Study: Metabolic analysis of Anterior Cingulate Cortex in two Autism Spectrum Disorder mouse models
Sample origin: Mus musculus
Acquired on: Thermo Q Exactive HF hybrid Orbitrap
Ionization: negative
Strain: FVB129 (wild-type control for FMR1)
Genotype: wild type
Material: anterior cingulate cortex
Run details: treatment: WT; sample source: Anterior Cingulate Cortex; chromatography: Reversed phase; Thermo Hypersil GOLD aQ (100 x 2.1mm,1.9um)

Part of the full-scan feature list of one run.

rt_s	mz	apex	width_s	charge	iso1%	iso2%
726	303.0569	1.1e5	38	-	-	-
727	115.9445	3.0e5	4	-	-	-
727	205.9428	2.9e5	251	-	-	-
727	297.0478	2.9e5	4	-	-	-
727	543.2975	4.1e5	3	1	35	-
728	228.9464	2.9e5	230	-	-	-
728	196.0264	1.8e5	66	-	-	-
728	273.1502	1.3e5	4	-	-	-
728	349.0564	9.8e4	34	-	-	-
728	309.1715	6.2e5	4	1	20	-
728	334.0839	3.7e5	3	-	-	-
728	333.0863	2.8e5	4	-	-	-
728	239.1269	2.5e5	4	-	-	-
728	214.8751	9.8e4	11	-	-	-
729	331.2497	2.4e5	4	1	26	-
729	223.1345	1.6e5	6	-	-	-
729	235.1219	1.1e5	4	-	-	-
729	215.1657	1.6e5	3	-	-	-
729	350.0527	1.1e5	42	-	-	-
729	331.0459	9.9e4	44	-	-	-
730	287.2234	7.5e5	4	1	17	-
730	308.2238	1.1e5	7	-	-	-
730	279.0463	1.1e5	59	-	-	-
730	283.1015	3.2e5	4	-	-	-
730	353.2341	2.3e5	4	-	-	-
731	332.0424	1.2e5	38	-	-	-
731	254.1767	1.0e5	15	-	-	-
731	351.2183	3.7e5	10	-	-	-
733	225.0258	5.1e5	4	-	-	-
733	116.9525	1.6e5	5	-	-	-
733	115.9172	1.0e5	3	-	-	-
733	224.0278	7.9e5	4	1	9	-
733	241.0571	3.1e5	4	-	-	-
733	209.1188	1.4e5	8	-	-	-
733	240.0590	4.0e5	5	-	-	-
733	169.1239	1.6e5	5	-	-	-
734	211.1345	2.3e5	4	-	-	-
734	231.9391	2.5e5	168	-	-	-
735	377.2011	1.3e5	6	-	-	-
735	225.0630	1.0e5	3	-	-	-
735	227.1658	1.0e5	5	-	-	-
736	885.5092	1.2e5	1	-	-	-
737	115.9444	2.9e5	2	-	-	-
737	307.1593	1.7e5	5	-	-	-
737	888.5616	1.2e5	2	-	-	-
737	218.9585	4.7e5	260	-	-	-
737	258.9704	2.2e5	83	-	-	-
737	116.9059	1.9e5	12	-	-	-
737	986.7501	1.4e5	2	-	-	-
737	278.9253	1.1e5	19	-	-	-
737	160.8989	1.1e5	42	-	-	-
737	935.7577	2.0e5	1	-	-	-
737	1125.6401	1.0e5	2	-	-	-
737	1299.1996	1.0e5	2	-	-	-
737	277.0507	5.4e5	146	-	-	-
737	173.9552	3.8e5	16	-	-	-
737	297.0480	2.7e5	5	-	-	-
737	116.9328	2.0e5	4	-	-	-
737	195.0269	1.8e5	125	-	-	-
737	1129.5036	1.7e5	3	-	-	-
737	126.9304	1.5e5	38	-	-	-
737	201.1501	1.3e5	3	-	-	-
737	1210.4648	1.2e5	4	-	-	-
738	276.0542	7.6e5	143	-	-	-
738	115.9430	3.9e5	5	-	-	-
738	155.0274	1.2e5	4	-	-	-
738	841.4333	1.9e5	6	-	-	-
738	990.9202	1.3e5	2	-	-	-
738	889.5047	1.2e5	6	-	-	-
738	234.0429	3.6e5	198	-	-	-
738	993.2695	3.5e5	5	-	-	-
738	1058.9072	2.2e5	5	-	-	-
738	156.9451	2.1e5	12	-	-	-
738	801.2698	2.0e5	3	-	-	-
738	1206.3281	1.9e5	7	-	-	-
738	1048.1697	1.6e5	1	-	-	-
739	841.3321	2.9e5	5	-	-	-
739	1122.2451	2.3e5	6	-	-	-
739	989.9804	2.3e5	8	-	-	-
739	194.0306	2.1e5	145	-	-	-
739	1206.2567	2.0e5	7	-	-	-
739	267.0140	1.9e5	8	-	-	-
739	885.9295	1.8e5	6	-	-	-
739	841.1824	1.7e5	5	-	-	-
739	996.7353	1.6e5	2	-	-	-
739	1055.0999	1.2e5	3	2	183	-
739	221.0324	1.1e5	12	-	-	-
739	887.7146	1.1e5	4	-	-	-
739	114.9497	9.8e4	12	-	-	-
739	445.1880	5.9e5	5	1	27	-
739	990.0982	4.8e5	2	-	-	-
739	885.7727	4.1e5	3	-	-	-
739	882.8290	3.2e5	4	-	-	-
739	888.6627	3.2e5	6	-	-	-
739	1048.2994	3.1e5	2	-	-	-
739	841.2322	2.9e5	5	-	-	-
739	986.6907	2.7e5	5	-	-	-
739	1125.7715	2.7e5	6	-	-	-
739	938.2565	2.5e5	4	-	-	-
739	888.6091	2.3e5	5	-	-	-
739	1055.4748	2.3e5	6	-	-	-
739	844.1284	2.3e5	7	-	-	-
739	993.0349	2.3e5	4	-	-	-
739	1299.2789	2.2e5	4	-	-	-
739	801.1255	2.1e5	4	-	-	-
739	1206.5470	1.8e5	3	-	-	-
739	115.9161	1.8e5	7	-	-	-
739	1202.4798	1.6e5	4	-	-	-
739	933.9219	1.6e5	2	-	-	-
739	1118.3813	1.6e5	5	-	-	-
739	132.0133	1.6e5	138	-	-	-
739	885.3482	1.6e5	5	-	-	-
739	798.5615	1.5e5	3	-	-	-
739	1059.0950	1.3e5	3	-	-	-
739	992.0952	1.2e5	2	-	-	-
739	888.9244	1.2e5	6	-	-	-
739	891.6059	1.2e5	5	-	-	-
739	1126.1733	1.2e5	3	-	-	-
739	801.1733	1.2e5	3	-	-	-
739	376.2171	6.9e5	3	1	20	-
739	989.8642	4.3e5	4	-	-	-
739	1122.0476	4.3e5	4	-	-	-
739	115.8991	4.0e5	6	-	-	-
739	888.5049	3.3e5	3	-	-	-
739	986.6322	3.3e5	3	-	-	-
739	1055.3510	3.2e5	4	-	-	-
739	1055.4128	3.2e5	5	-	-	-
739	885.8262	3.1e5	2	-	-	-
739	1051.7909	3.0e5	5	-	-	-
739	421.1187	2.9e5	6	1	33	-
739	885.6138	2.8e5	7	1	60	-
739	937.8656	2.8e5	4	-	-	-
739	1122.3120	2.7e5	6	-	-	-
739	1121.9122	2.7e5	5	-	-	-
739	934.7591	2.7e5	4	-	-	-
739	1055.5381	2.7e5	5	-	-	-
739	1052.0414	2.6e5	7	-	-	-
739	885.4553	2.5e5	5	-	-	-
739	1051.7284	2.5e5	6	-	-	-
739	989.8039	2.5e5	7	-	-	-
739	882.6178	2.5e5	5	-	-	-
739	885.4025	2.4e5	3	-	-	-
739	935.2047	2.4e5	4	-	-	-
739	986.5726	2.4e5	4	-	-	-
739	230.0546	2.3e5	11	-	-	-
739	993.2090	2.3e5	6	-	-	-
739	931.7663	2.3e5	3	-	-	-
739	1126.0413	2.3e5	6	-	-	-
739	1125.5745	2.2e5	4	-	-	-
739	888.7676	2.2e5	7	-	-	-
739	844.0801	2.2e5	4	-	-	-
739	934.6499	2.2e5	4	3	210	-
739	996.6782	2.1e5	5	-	-	-
739	379.2165	2.0e5	7	-	-	-
739	888.3995	2.0e5	4	-	-	-
739	1122.5111	1.9e5	2	-	-	-
739	1126.1075	1.8e5	5	-	-	-
739	882.7763	1.8e5	6	-	-	-
739	986.8079	1.8e5	5	-	-	-
739	801.3167	1.8e5	3	-	-	-
739	1210.5389	1.7e5	2	-	-	-
739	841.4834	1.7e5	3	-	-	-
739	989.6857	1.7e5	6	-	-	-
739	1051.6034	1.7e5	5	-	-	-
739	888.8206	1.6e5	5	-	-	-
739	115.9168	1.5e5	9	-	-	-
739	1299.0493	1.4e5	2	-	-	-
739	886.5069	1.4e5	6	-	-	-
739	1118.1175	1.3e5	3	-	-	-
739	931.9871	1.3e5	4	-	-	-
739	1118.2530	1.1e5	3	-	-	-
739	129.0215	1.1e5	52	-	-	-
740	231.0510	8.6e5	11	-	-	-
740	216.0389	7.8e5	17	-	-	-
740	217.0036	5.0e5	11	-	-	-
740	174.0246	4.4e5	294	-	-	-
740	115.9442	3.7e5	7	-	-	-
740	938.0334	3.2e5	4	-	-	-
740	993.3302	3.1e5	4	-	-	-
740	888.7147	2.8e5	5	-	-	-
740	990.2745	2.7e5	4	-	-	-
740	931.7075	2.7e5	3	-	-	-
740	841.2823	2.6e5	4	-	-	-
740	990.1577	2.5e5	4	-	-	-
740	986.5128	2.5e5	5	-	-	-
740	993.1517	2.4e5	4	-	-	-
740	986.8677	2.4e5	3	-	-	-
740	801.0788	2.2e5	3	-	-	-
740	844.1798	2.2e5	3	-	-	-
740	115.9261	2.0e5	5	-	-	-
740	1299.4338	2.0e5	3	-	-	-
740	1125.9072	1.9e5	6	-	-	-
740	1202.3322	1.9e5	4	-	-	-
740	838.5868	1.8e5	6	-	-	-
740	1121.8451	1.8e5	8	3	165	-
740	888.4496	1.8e5	7	-	-	-
740	266.0176	1.8e5	6	-	-	-
740	310.0250	1.8e5	8	-	-	-
740	996.5587	1.7e5	5	-	-	-
740	1129.5672	1.7e5	4	-	-	-
